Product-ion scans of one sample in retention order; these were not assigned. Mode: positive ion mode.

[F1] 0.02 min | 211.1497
#	Mass	int
1	169.1214	5
2	166.0607	5
3	155.8200	5
4	155.1031	4
5	153.1427	11
6	140.0420	9
7	138.1338	12
8	136.0406	2
9	127.0855	14
10	126.0457	12
11	125.0862	14
12	123.1093	7
13	122.0878	9
14	120.0784	4
15	116.0579	17
16	115.0553	72
17	114.0879	33
18	113.0391	24
19	108.0764	10
20	98.0544	100
21	97.0391	12
22	96.0831	7
23	94.1276	5
24	91.0481	13
25	88.9837	3
26	86.0977	11

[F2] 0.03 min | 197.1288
#	Mass	int
1	124.1084	42
2	123.0831	24
3	117.0520	32
4	113.0557	31
5	111.9873	18
6	110.0632	35
7	109.0641	23
8	108.0279	14
9	107.9471	31
10	107.0548	36
11	105.0847	53
12	103.0432	38
13	97.0258	100
14	91.0485	52

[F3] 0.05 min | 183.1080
#	Mass	int
1	164.0699	44
2	125.0511	66
3	121.0540	56
4	115.9784	44
5	114.9712	30
6	113.9898	43
7	112.1266	54
8	109.1083	9
9	108.8958	11
10	108.0448	31
11	105.0658	100
12	101.0548	46
13	97.0101	12
14	91.0472	32

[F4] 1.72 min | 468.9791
#	Mass	int
1	447.9680	7
2	446.9669	6
3	445.9412	6
4	444.9985	5
5	416.0139	10
6	392.9903	8
7	381.4584	5
8	379.2913	4
9	376.9962	11
10	375.9857	9
11	374.9880	57
12	372.9780	12
13	371.9838	29
14	370.9784	9
15	369.9830	100
16	369.0211	5
17	365.9898	5
18	364.9776	4
19	356.0370	7
20	353.9664	12
21	353.0671	5
22	352.9752	17
23	351.9715	59
24	346.9671	12
25	335.9632	5
26	333.9647	23
27	330.9657	7
28	325.0205	6
29	314.9904	5
30	282.9870	5
31	281.0076	8
32	277.9960	7
33	277.2120	5
34	277.0127	5
35	223.0372	5
36	102.0146	5

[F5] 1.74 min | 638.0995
#	Mass	int
1	617.0759	28
2	615.0629	54
3	599.0734	22
4	597.0291	23
5	546.0938	37
6	545.1027	22
7	544.0934	32
8	541.0835	28
9	540.0887	26
10	539.0928	100
11	522.0994	52
12	521.0737	48
13	503.0764	16
14	449.1100	17
15	447.1137	16
16	446.1144	21
17	445.1018	53
18	400.1488	16
19	398.1552	28
20	397.1539	69
21	376.1467	16
22	375.1356	38
23	374.1360	59
24	372.1411	67
25	354.1218	16
26	353.1085	35
27	352.1120	44
28	351.1221	38
29	349.1288	16
30	335.9923	22
31	333.1023	29
32	317.0977	31
33	315.1045	42
34	297.0266	17
35	295.2167	30
36	295.0920	22

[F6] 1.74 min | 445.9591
#	Mass	int
1	445.9591	23
2	440.9465	40
3	418.9432	25
4	406.1470	32
5	402.9885	49
6	399.1138	52
7	398.9069	23
8	387.4144	23
9	374.9889	100
10	371.9939	29
11	370.9810	55
12	369.9841	44
13	353.2077	23
14	352.9924	30
15	351.9766	100
16	351.2811	24
17	346.9677	27
18	334.9513	36
19	333.9657	77
20	333.1662	23
21	331.0396	26
22	330.0072	50
23	328.1692	35
24	327.9353	22
25	324.1295	30
26	313.1202	27
27	310.1559	33
28	310.0365	36
29	307.9986	28
30	303.1207	29
31	292.1354	25
32	287.1319	30
33	282.0021	24
34	276.0055	35
35	269.0974	60
36	258.9914	40

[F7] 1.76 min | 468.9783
#	Mass	int
1	463.9860	10
2	447.9480	8
3	447.0617	4
4	445.9748	7
5	444.9997	4
6	442.0243	4
7	417.0073	5
8	416.0385	4
9	410.0074	5
10	403.1295	4
11	394.9797	6
12	394.0092	11
13	392.9993	9
14	392.0202	4
15	378.9765	5
16	376.9944	18
17	376.0061	12
18	374.9919	66
19	371.9775	41
20	370.9855	41
21	369.9882	100
22	356.0351	7
23	353.9771	26
24	352.9755	15
25	351.9725	75
26	346.9744	9
27	335.9618	9
28	334.9677	9
29	333.9602	17
30	333.1185	4
31	299.0081	7
32	295.0194	5
33	281.0013	22
34	277.0103	5
35	276.0104	4
36	257.9946	8

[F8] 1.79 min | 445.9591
#	Mass	int
1	441.9873	21
2	441.0068	18
3	426.9500	16
4	399.1416	16
5	398.8699	18
6	393.0124	31
7	386.9423	20
8	374.9944	58
9	371.9824	30
10	370.9909	26
11	369.9854	100
12	363.0756	38
13	355.2199	15
14	352.9686	29
15	352.0612	18
16	351.0388	20
17	350.2461	16
18	350.0494	20
19	346.9505	16
20	335.9688	15
21	329.9491	15
22	328.9167	23
23	328.1858	30
24	327.9626	17
25	322.0324	18
26	319.8746	17
27	319.0519	15
28	313.9803	15
29	312.2385	16
30	306.9552	15
31	305.1660	18
32	289.1194	14
33	288.0366	21
34	274.0688	15
35	270.0933	25
36	269.2077	19

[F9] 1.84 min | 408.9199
#	Mass	int
1	405.1867	25
2	359.2719	12
3	341.2383	12
4	340.9389	21
5	338.3671	14
6	321.2217	22
7	320.9482	17
8	297.2142	19
9	293.2162	5
10	289.1718	19
11	279.1769	10
12	277.1566	15
13	274.1440	6
14	273.9348	19
15	273.1757	13
16	272.9457	100
17	148.9872	7
18	123.0442	6
19	90.9772	14

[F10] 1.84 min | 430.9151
#	Mass	int
1	429.2862	23
2	390.1414	54
3	379.0066	51
4	374.0955	33
5	371.1113	30
6	319.0069	24
7	295.7375	21
8	295.1487	18
9	294.9585	67
10	282.0171	11
11	158.9675	41
12	90.9696	100

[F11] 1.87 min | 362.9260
#	Mass	int
1	361.2335	100
2	339.0805	13
3	316.1718	7
4	308.0550	7
5	295.3625	10
6	294.9356	40
7	294.0008	18
8	293.0977	16
9	291.1054	30
10	279.2037	28
11	270.0599	10
12	269.9523	10
13	158.9667	22
14	151.9876	8
15	128.1451	20

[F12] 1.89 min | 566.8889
#	Mass	int
1	540.6453	6
2	499.8868	4
3	498.8997	8
4	497.2834	5
5	475.0070	5
6	433.9799	10
7	430.9185	19
8	430.6747	6
9	424.8517	4
10	408.0321	6
11	397.9807	8
12	393.1960	4
13	363.7737	3
14	363.4431	5
15	363.3348	4
16	363.1207	8
17	362.9184	100
18	361.2441	8
19	361.0062	3
20	359.9331	9
21	357.2181	9
22	341.9268	12
23	318.9241	8
24	316.9869	9
25	306.9445	12
26	295.2259	5
27	294.9360	93
28	293.2853	5
29	293.2031	7
30	291.6945	4
31	288.9196	7
32	274.9351	9
33	269.0444	7
34	227.7549	4
35	226.9508	8
36	90.9835	12

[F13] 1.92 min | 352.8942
#	Mass	int
1	351.1725	86
2	350.8952	16
3	350.2631	19
4	349.0898	79
5	329.0717	77
6	325.1948	44
7	325.0741	70
8	321.1353	74
9	321.0133	23
10	318.1385	81
11	312.3835	33
12	312.1874	21
13	308.0066	81
14	305.0976	72
15	294.1223	93
16	287.0560	51
17	274.0096	56
18	195.9569	16
19	144.0569	100
20	110.9403	21
21	96.0770	14

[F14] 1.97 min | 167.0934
#	Mass	int
1	149.0871	13
2	140.0714	9
3	139.0912	23
4	122.0645	100
5	96.0409	31
6	95.0532	17

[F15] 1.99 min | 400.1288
#	Mass	int
1	400.1310	100
2	398.3401	9
3	398.1463	45
4	366.1155	4
5	365.2780	3
6	340.0884	5
7	339.1243	4
8	338.1317	3
9	337.1345	13
10	336.1333	23
11	315.1003	5
12	292.0628	3
13	291.0081	3
14	283.1104	3
15	281.1061	2
16	280.0997	5
17	278.0852	3
18	276.1307	2
19	268.1248	3
20	267.0771	13
21	258.1180	3
22	250.1088	3
23	236.1167	4
24	167.0967	4
25	140.0717	3
26	138.0674	3
27	137.0428	2
28	136.0587	36
29	122.0238	4
30	113.0502	4
31	110.0544	5
32	108.0630	6
33	101.0319	3
34	98.0929	8
35	97.0280	3
36	96.0420	7

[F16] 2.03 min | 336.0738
#	Mass	int
1	336.0759	100
2	334.1657	8
3	323.0383	3
4	320.1616	4
5	318.1318	4
6	317.1133	3
7	310.1609	3
8	306.1224	3
9	302.1162	4
10	300.2092	3
11	293.1225	3
12	289.1460	4
13	287.1120	3
14	279.1032	3
15	278.0812	3
16	275.1411	3
17	272.0721	4
18	148.0816	3
19	137.0436	15
20	136.0970	3
21	135.0641	3
22	127.0376	4
23	126.0672	4
24	124.0746	3
25	120.0471	3
26	114.0492	3
27	112.0400	4
28	111.0998	4
29	111.0490	4
30	110.0586	6
31	109.0822	3
32	108.0662	6
33	107.0564	5
34	99.0405	3
35	96.0417	9
36	91.0498	3

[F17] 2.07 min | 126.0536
#	Mass	int
1	124.0748	41
2	108.9850	34
3	108.0418	100
4	106.0588	39

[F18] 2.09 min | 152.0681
#	Mass	int
1	152.0686	11
2	136.0710	94
3	135.0899	15
4	134.0754	15
5	133.0435	20
6	123.0857	7
7	120.0139	5
8	117.0568	15
9	112.0647	19
10	111.0040	19
11	110.0331	100
12	109.0509	65
13	108.0820	38
14	106.0632	11
15	95.0564	18
16	94.0602	32

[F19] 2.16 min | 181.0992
#	Mass	int
1	179.0361	31
2	136.0676	39
3	135.1807	19
4	131.0561	49
5	125.0764	70
6	123.0996	34
7	122.0709	58
8	121.9428	9
9	121.0519	65
10	120.0370	50
11	118.0572	32
12	110.0515	33
13	109.9977	7
14	109.0968	100
15	108.0678	54
16	106.0505	46
17	103.0684	35
18	98.0543	19
19	95.0622	11
20	94.0524	46
21	93.0647	29
22	61.0829	7

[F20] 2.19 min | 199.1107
#	Mass	int
1	157.0855	54
2	153.0965	35
3	145.0896	43
4	143.0727	41
5	140.0465	30
6	138.0472	13
7	130.0605	84
8	129.9807	9
9	127.0778	39
10	125.0730	57
11	123.0603	8
12	122.1195	46
13	121.0772	86
14	120.0426	35
15	119.0453	24
16	115.0829	42
17	113.9533	18
18	110.0640	36
19	109.8638	13
20	109.0677	87
21	108.0508	99
22	107.0546	30
23	106.9901	30
24	103.0708	6
25	102.0582	45
26	98.0466	19
27	97.0377	49
28	96.0402	84
29	95.0547	36
30	94.0588	100
31	93.9656	11
32	91.0458	44

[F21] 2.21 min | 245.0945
#	Mass	int
1	183.1376	2
2	182.0989	4
3	181.1000	27
4	155.0773	2
5	153.1026	3
6	129.0654	2
7	126.0695	17
8	125.0686	100
9	123.0457	3
10	120.0785	3
11	114.0598	4
12	111.0545	4
13	110.0646	12
14	108.0472	2
15	107.0440	5
16	106.0828	2
17	103.0509	8
18	101.0003	2
19	99.0547	2
20	98.0564	26
21	97.0271	2
22	96.0050	2
23	94.0530	2
24	91.0499	3

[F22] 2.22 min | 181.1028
#	Mass	int
1	167.0246	7
2	164.0603	34
3	136.1147	24
4	135.0570	32
5	131.0709	33
6	125.0729	100
7	122.0480	40
8	121.0567	41
9	116.0432	23
10	113.0934	36
11	108.0850	58
12	107.0647	36
13	104.0463	24
14	97.9647	24
15	97.0375	34
16	94.0631	37
17	46.0151	5

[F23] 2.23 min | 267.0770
#	Mass	int
1	264.9971	24
2	155.0838	85
3	149.0704	42
4	136.0714	67
5	127.0784	65
6	126.0440	42
7	124.0773	76
8	122.0761	44
9	118.9099	24
10	115.0021	16
11	114.0434	67
12	111.0591	67
13	110.0392	100
14	108.0778	47
15	108.0335	58
16	107.0445	91
17	100.0685	57
18	95.0523	27
19	94.0586	61

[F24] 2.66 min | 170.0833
#	Mass	int
1	152.0641	56
2	140.8448	6
3	135.0599	36
4	134.0594	100
5	133.8655	4
6	122.0590	21
7	112.0801	20
8	109.0600	23
9	108.0355	14
10	106.9031	8
11	106.0588	62
12	96.0694	7
13	94.0618	49

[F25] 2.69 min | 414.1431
#	Mass	int
1	414.1381	100
2	412.1966	12
3	399.1422	6
4	396.0414	5
5	372.1021	4
6	368.0964	3
7	352.9819	6
8	352.1498	5
9	351.1189	8
10	350.1406	49
11	339.9977	5
12	334.3150	3
13	326.0314	3
14	323.0349	4
15	318.0876	4
16	315.0962	5
17	314.0769	4
18	303.0017	3
19	302.0822	3
20	297.9487	3
21	293.0543	5
22	280.1092	4
23	279.0481	4
24	273.0234	5
25	264.1118	34
26	262.0947	3
27	152.0663	5
28	138.1222	5
29	136.0913	5
30	134.0598	6
31	128.0398	5
32	123.0731	6
33	110.0689	3
34	102.0550	5
35	97.0310	5
36	79.0784	3

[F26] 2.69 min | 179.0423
#	Mass	int
1	163.0823	46
2	150.0684	48
3	146.0598	57
4	134.0250	56
5	122.0616	27
6	118.0578	68
7	109.0778	57
8	107.0491	61
9	106.0661	46
10	104.0540	39
11	102.9793	18
12	94.0608	100

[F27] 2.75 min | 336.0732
#	Mass	int
1	321.0835	90
2	318.2494	38
3	310.1298	56
4	295.0611	69
5	278.9515	10
6	172.1060	69
7	139.0866	67
8	136.0815	71
9	135.0588	88
10	132.9971	58
11	131.9690	90
12	110.0303	67
13	109.0509	100
14	107.9869	42
15	107.0903	54

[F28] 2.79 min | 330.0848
#	Mass	int
1	328.3411	19
2	328.1553	37
3	327.3643	5
4	313.9698	16
5	312.3866	9
6	312.0780	51
7	301.1438	26
8	300.0386	18
9	293.0991	18
10	285.0242	7
11	269.8207	13
12	250.0981	12
13	193.9699	33
14	137.0712	28
15	136.0566	61
16	129.0543	31
17	124.0850	37
18	119.0271	33
19	113.0674	23
20	109.0448	42
21	108.0473	30
22	107.0545	67
23	97.0220	100

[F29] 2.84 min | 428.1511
#	Mass	int
1	426.1117	50
2	423.1057	24
3	413.1338	32
4	396.1289	40
5	380.0889	28
6	369.0811	26
7	367.0410	26
8	365.1677	29
9	364.1691	100
10	362.1094	26
11	359.0401	38
12	350.0623	24
13	349.0516	24
14	344.0290	27
15	342.0305	24
16	339.0181	69
17	332.1180	23
18	316.0112	30
19	303.0777	26
20	299.0212	35
21	295.0597	40
22	280.1248	31
23	278.1191	54
24	276.9810	29
25	276.0994	35
26	275.9708	26
27	272.9856	33
28	226.9628	29
29	154.9851	24
30	142.0726	31
31	128.0504	30
32	122.0579	54
33	118.0604	41
34	110.1101	32
35	108.0466	32
36	98.0548	30

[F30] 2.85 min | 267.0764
#	Mass	int
1	265.0930	17
2	180.9691	67
3	166.0692	78
4	137.0409	68
5	119.0371	45
6	115.0508	53
7	114.0503	22
8	110.0238	100
9	109.0600	74
10	107.0386	51
11	106.0368	70

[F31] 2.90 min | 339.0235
#	Mass	int
1	329.9966	36
2	323.2787	36
3	323.1166	48
4	321.1028	29
5	320.0842	83
6	316.0683	34
7	312.0613	40
8	311.6879	23
9	309.1259	51
10	306.0639	41
11	295.1498	22
12	294.9918	55
13	294.0758	37
14	292.0816	27
15	288.0264	26
16	287.0487	40
17	286.0896	42
18	277.0680	44
19	275.1281	66
20	273.0211	37
21	267.0226	38
22	260.1436	23
23	258.9969	28
24	257.7280	20
25	245.8093	23
26	164.0876	42
27	153.0698	59
28	137.0499	31
29	127.0471	37
30	123.1112	53
31	118.9332	19
32	111.0518	100
33	110.0643	59
34	108.0340	26
35	107.0866	44
36	98.0679	65

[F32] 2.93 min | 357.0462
#	Mass	int
1	355.2553	43
2	355.1343	29
3	340.1534	16
4	339.1069	30
5	338.9482	13
6	338.1758	25
7	333.0544	31
8	313.0573	39
9	310.0439	32
10	309.2315	13
11	308.0405	32
12	298.0806	39
13	293.0491	16
14	284.0469	43
15	277.1033	42
16	275.1843	28
17	273.9182	24
18	272.0886	19
19	271.0361	100
20	269.0114	40
21	268.0204	22
22	267.0233	38
23	266.0223	19
24	263.0221	31
25	155.0800	34
26	149.0391	32
27	141.1172	17
28	133.0376	35
29	126.0320	34
30	108.9356	15
31	103.0471	32
32	101.9610	54
33	100.0212	29
34	99.0577	35
35	98.0565	46
36	95.0050	41

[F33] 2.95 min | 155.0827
#	Mass	int
1	155.0838	100
2	136.0687	34
3	127.0801	55
4	110.0548	29
5	109.0796	23
6	108.0996	40
7	100.0822	19
8	99.0857	46
9	97.9679	7
10	97.1189	7
11	96.0600	23
12	95.0459	24
13	94.0668	18
14	80.9942	21

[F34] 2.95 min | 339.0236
#	Mass	int
1	337.1191	43
2	336.0663	46
3	322.0947	48
4	318.1187	54
5	313.2057	26
6	310.0585	51
7	302.1265	48
8	296.0283	47
9	294.0608	31
10	293.1204	40
11	292.0202	40
12	290.9893	74
13	289.1369	36
14	284.0568	44
15	273.0189	25
16	258.9937	45
17	253.9647	39
18	240.3055	44
19	240.1320	44
20	207.0051	55
21	174.0519	33
22	167.0757	51
23	164.0889	39
24	157.9850	46
25	157.0127	37
26	138.0443	47
27	136.0655	48
28	127.1044	40
29	125.0609	100
30	117.1116	49
31	113.0619	24
32	110.9681	45
33	107.0816	37
34	106.0239	25
35	105.0301	47
36	97.0255	49

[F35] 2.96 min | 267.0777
#	Mass	int
1	220.0377	12
2	174.0918	25
3	144.9503	12
4	141.0724	26
5	140.9859	33
6	136.0595	23
7	129.0634	40
8	117.9732	29
9	110.0396	43
10	107.0490	100
11	105.0379	13
12	103.0518	27

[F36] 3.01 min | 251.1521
#	Mass	int
1	158.1211	2
2	136.0582	4
3	130.0603	8
4	127.0484	100
5	126.9687	2
6	123.0784	2
7	111.0756	4
8	111.0207	2
9	110.0296	65
10	109.0385	25
11	108.0628	6
12	107.0589	3
13	105.0624	6
14	99.0487	2
15	98.0110	2
16	95.0541	3
17	93.0421	10

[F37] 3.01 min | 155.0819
#	Mass	int
1	155.0791	70
2	137.0286	21
3	136.0745	16
4	128.0882	33
5	127.0876	94
6	112.0928	9
7	110.0611	40
8	109.8748	9
9	99.0874	100
10	98.0593	38
11	93.0390	15

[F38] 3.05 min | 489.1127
#	Mass	int
1	454.1016	8
2	439.1617	7
3	416.1545	7
4	404.2246	8
5	404.0929	18
6	395.0887	9
7	381.0642	8
8	377.0719	9
9	376.0523	29
10	366.0806	7
11	365.0616	10
12	364.6919	7
13	358.0764	8
14	355.0643	8
15	354.0516	40
16	353.0542	100
17	337.0658	10
18	335.0428	18
19	333.0622	8
20	321.0366	7
21	317.0086	11
22	309.0567	13
23	307.0967	6
24	293.0246	6
25	289.9850	7
26	282.0427	7
27	279.9941	7
28	276.0787	6
29	269.0341	8
30	268.0811	11
31	127.9541	7
32	125.0667	9
33	109.0720	21
34	107.0572	10
35	97.9600	7
36	89.9082	7

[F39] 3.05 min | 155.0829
#	Mass	int
1	155.0825	89
2	127.0835	92
3	125.0965	11
4	112.9367	5
5	111.0841	13
6	110.0585	12
7	108.0749	14
8	107.0680	8
9	100.0815	25
10	99.0872	100
11	98.0588	60
12	97.9645	7
13	82.0594	16
14	70.0634	14

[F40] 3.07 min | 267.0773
#	Mass	int
1	267.0810	100
2	265.1038	10
3	181.0644	17
4	145.1087	30
5	135.1122	27
6	134.0660	20
7	124.0273	10
8	117.0996	27
9	114.0372	25
10	110.9932	15
11	108.0424	30
12	107.0597	30
13	91.0506	22

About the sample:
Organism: Bacteria (unidentified marine isolate)
Mass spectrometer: micrOTOF-Q II
Preparation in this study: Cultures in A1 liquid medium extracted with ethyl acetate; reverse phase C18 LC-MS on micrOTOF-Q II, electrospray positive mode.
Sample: medium: A1 liquid medium; extract: ethyl acetate; method: C18 reverse phase, ESI positive, micrOTOF-Q II; setting: cnidarian-associated; insecticidal activity class: C; material: bacterial culture extract
Study: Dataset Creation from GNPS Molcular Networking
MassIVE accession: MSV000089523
